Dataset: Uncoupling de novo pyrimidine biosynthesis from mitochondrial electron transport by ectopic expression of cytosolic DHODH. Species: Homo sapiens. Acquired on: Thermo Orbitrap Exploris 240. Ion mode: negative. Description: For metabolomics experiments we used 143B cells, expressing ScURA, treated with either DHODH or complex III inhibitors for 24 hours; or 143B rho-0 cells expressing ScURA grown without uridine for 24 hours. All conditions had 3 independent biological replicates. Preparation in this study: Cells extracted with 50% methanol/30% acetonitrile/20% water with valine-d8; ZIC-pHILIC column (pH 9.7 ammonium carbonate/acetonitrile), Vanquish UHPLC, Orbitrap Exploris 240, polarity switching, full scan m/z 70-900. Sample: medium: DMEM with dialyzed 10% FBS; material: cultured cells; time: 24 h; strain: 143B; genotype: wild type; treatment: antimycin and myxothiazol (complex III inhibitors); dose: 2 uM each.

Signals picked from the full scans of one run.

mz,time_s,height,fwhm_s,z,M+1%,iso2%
398.791,890,1.7e6,9,-,-,-
238.859,890,7.1e5,9,-,-,-
466.761,890,7.1e5,8,-,-,-
572.726,890,5.2e5,8,-,-,-
360.797,890,4.0e5,8,-,-,-
456.776,890,3.9e5,6,-,-,-
290.861,890,3.7e5,11,-,-,-
200.903,890,2.9e5,9,-,-,-
482.735,890,2.3e5,6,-,-,-
694.665,890,2.3e5,6,-,-,-
623.710,890,2.2e5,10,-,-,-
734.657,890,1.6e5,6,-,-,-
358.799,891,1.2e6,9,-,-,-
118.958,891,8.4e5,14,-,-,-
234.895,891,3.4e5,17,-,-,-
141.974,891,3.4e5,12,-,-,-
196.906,891,3.1e5,7,-,-,-
161.958,891,2.8e5,15,-,-,-
420.799,891,2.3e5,5,-,-,-
366.836,891,1.7e5,6,-,-,-
649.727,891,1.6e5,8,-,-,-
89.043,891,1.2e5,12,-,-,-
97.984,892,6.3e5,13,-,-,-
274.887,892,6.1e5,22,-,-,-
292.828,892,3.8e5,8,-,-,-
252.905,892,3.6e5,15,-,-,-
588.700,892,1.8e5,6,-,-,-
196.939,893,1.8e6,19,-,-,-
212.913,893,8.6e5,17,-,-,-
737.661,893,1.9e5,11,-,-,-
224.166,893,1.8e5,21,-,-,-
283.259,893,1.4e5,7,-,-,-
185.118,893,1.1e5,8,-,-,-
262.884,894,1.6e5,7,-,-,-
619.745,895,2.2e5,13,-,-,-
101.024,896,1.6e5,10,-,-,-
196.939,897,1.8e6,5,-,-,-
297.244,897,1.7e5,8,-,-,-
500.824,897,1.3e5,11,-,-,-
672.727,898,1.8e5,11,-,-,-
165.041,898,1.6e5,23,-,-,-
281.161,898,1.1e5,8,-,-,-
503.792,899,1.9e5,14,-,-,-
477.810,899,1.6e5,12,-,-,-
241.217,899,1.5e5,21,-,-,-
166.994,899,1.4e5,10,-,-,-
244.910,899,1.2e5,11,-,-,-
697.726,900,2.5e5,7,-,-,-
450.810,900,1.8e5,8,-,-,-
645.744,900,1.4e5,8,-,-,-
101.989,900,1.3e5,8,-,-,-
750.708,901,3.7e5,11,-,-,-
664.740,901,2.1e5,11,-,-,-
758.695,901,1.7e5,8,-,-,-
389.841,901,1.5e5,10,-,-,-
356.872,901,1.2e5,14,-,-,-
705.713,902,2.0e5,9,-,-,-
725.710,902,1.3e5,7,-,-,-
185.112,902,1.3e5,11,-,-,-
856.673,903,3.4e5,5,-,-,-
583.775,903,2.3e5,11,-,-,-
511.779,903,1.7e5,7,-,-,-
717.722,903,1.5e5,13,-,-,-
244.902,903,1.4e5,6,-,-,-
335.900,903,1.2e5,8,-,-,-
178.934,904,2.2e6,4,-,-,-
166.957,904,2.0e6,17,-,-,-
562.798,904,4.5e5,31,-,-,-
603.771,904,3.0e5,8,-,-,-
762.717,904,2.9e5,15,-,-,-
656.753,904,2.4e5,10,-,-,-
102.990,904,1.2e5,13,-,-,-
80.012,905,1.5e6,8,-,-,-
742.722,905,2.1e5,7,-,-,-
611.758,905,2.0e5,15,-,-,-
272.922,905,2.0e5,8,-,-,-
157.123,905,1.6e5,20,-,-,-
418.839,905,1.4e5,8,-,-,-
469.824,906,1.8e5,23,-,-,-
297.244,906,1.6e5,28,-,-,-
609.792,906,1.4e5,8,-,-,-
178.934,907,1.5e6,7,-,-,-
628.770,907,7.2e5,25,-,-,-
575.788,907,3.7e5,5,-,-,-
689.739,907,3.3e5,11,-,-,-
636.757,907,3.1e5,11,-,-,-
709.735,907,2.3e5,22,-,-,-
86.975,908,3.6e5,12,-,-,-
342.882,908,2.5e5,11,-,-,-
754.731,908,2.4e5,15,-,-,-
770.705,908,1.8e5,13,-,-,-
401.870,908,1.7e5,32,-,-,-
803.690,908,1.5e5,8,-,-,-
711.409,908,1.2e5,6,-,-,-
189.943,908,1.2e5,8,-,-,-
375.868,909,6.3e5,28,-,-,-
648.767,909,2.8e5,23,1,37,-
595.784,909,2.2e5,18,-,-,-
701.749,910,3.3e5,8,-,-,-
408.854,911,9.6e5,31,-,-,-
718.761,911,2.0e5,14,-,-,-
568.784,911,1.8e5,6,-,-,-
665.779,911,2.9e5,12,-,-,-
574.769,911,1.8e5,11,-,-,-
674.748,911,1.7e5,16,-,-,-
506.832,912,6.8e5,23,-,-,-
640.779,912,4.3e5,13,-,-,-
681.752,912,3.9e5,20,-,-,-
613.779,912,2.7e5,8,-,-,-
752.728,912,2.6e5,15,-,-,-
320.885,912,2.4e5,21,-,-,-
787.716,912,2.3e5,15,1,45,-
832.712,912,2.0e5,15,-,-,-
860.696,912,1.5e5,10,-,-,-
60.990,913,6.1e5,6,-,-,-
779.729,913,2.8e5,12,-,-,-
559.814,913,2.6e5,10,-,-,-
719.743,913,2.5e5,16,-,-,-
658.751,913,2.0e5,43,-,-,-
776.726,913,1.8e5,12,-,-,-
620.783,914,5.9e5,8,1,23,-
393.863,914,5.3e5,18,-,-,-
646.765,914,4.0e5,5,-,-,-
638.777,914,2.9e5,11,-,-,-
632.792,914,2.5e5,18,-,-,-
807.713,914,2.3e5,13,-,-,-
368.383,914,1.7e5,8,-,-,-
185.112,914,1.0e5,8,-,-,-
347.885,915,1.1e6,22,-,-,-
726.747,915,3.7e5,8,-,-,-
824.725,915,3.5e5,16,-,-,-
461.837,915,2.2e5,13,-,-,-
813.699,915,1.3e5,12,-,-,-
440.860,916,1.1e6,29,-,-,-
367.881,916,1.1e6,20,-,-,-
426.849,916,4.2e5,11,-,-,-
734.735,916,4.1e5,24,-,-,-
673.765,916,3.6e5,12,-,-,-
567.801,916,2.9e5,21,-,-,-
587.798,916,2.9e5,9,-,-,-
746.744,916,2.7e5,22,-,-,-
269.249,916,1.2e5,14,-,-,-
621.284,916,9.9e4,5,-,-,-
612.796,917,8.7e5,14,-,-,-
355.872,917,8.1e5,31,-,-,-
546.824,917,5.3e5,19,-,-,-
840.699,917,5.3e5,8,-,-,-
738.757,917,2.8e5,10,-,-,-
621.766,917,2.5e5,10,-,-,-
685.774,917,2.4e5,13,-,-,-
579.810,917,2.2e5,14,-,-,-
691.760,917,1.9e5,16,-,-,-
744.742,917,1.6e5,12,-,-,-
102.056,917,1.0e5,8,-,-,-
641.090,917,9.4e4,12,-,-,-
593.783,918,3.7e5,9,-,-,-
507.814,918,2.7e5,14,-,-,-
706.085,918,2.2e5,8,-,-,-
658.774,918,1.7e5,12,-,-,-
537.796,918,1.7e5,8,-,-,-
804.695,918,1.7e5,9,-,-,-
255.237,918,1.6e5,10,-,-,-
635.774,918,1.3e5,10,-,-,-
373.867,919,3.4e5,30,-,-,-
453.849,919,2.4e5,8,-,-,-
89.024,920,4.4e5,25,-,-,-
340.881,920,4.3e5,20,-,-,-
446.845,920,3.9e5,24,-,-,-
693.762,920,3.7e5,8,-,-,-
585.796,920,3.3e5,15,-,-,-
699.747,920,3.2e5,17,-,-,-
666.761,920,2.2e5,20,-,-,-
499.828,920,2.2e5,19,-,-,-
281.249,920,1.9e5,37,-,-,-
552.809,920,1.9e5,19,-,-,-
521.822,920,1.7e5,15,-,-,-
741.738,920,9.7e4,7,-,-,-
605.792,921,2.2e5,5,-,-,-
560.797,921,2.1e5,27,-,-,-
548.787,921,1.9e5,10,-,-,-
558.795,921,1.8e5,17,-,-,-
772.725,921,1.7e5,9,-,-,-
706.750,921,1.4e5,8,-,-,-
631.774,921,1.2e5,8,-,-,-
60.986,922,5.8e5,5,-,-,-
479.831,922,3.4e5,24,-,-,-
505.813,922,1.3e5,9,-,-,-
683.267,923,2.1e5,24,-,-,-
715.721,923,1.4e5,8,-,-,-
102.064,923,1.4e5,8,-,-,-
770.719,923,1.2e5,11,-,-,-
500.823,923,1.0e5,7,-,-,-
61.000,924,5.1e5,13,-,-,-
454.832,924,4.9e5,25,-,-,-
487.818,924,3.8e5,12,-,-,-
533.796,924,2.4e5,24,-,-,-
788.706,924,1.9e5,12,-,-,-
668.763,924,1.8e5,9,-,-,-
566.782,924,1.7e5,13,-,-,-
601.770,925,3.4e5,18,-,-,-
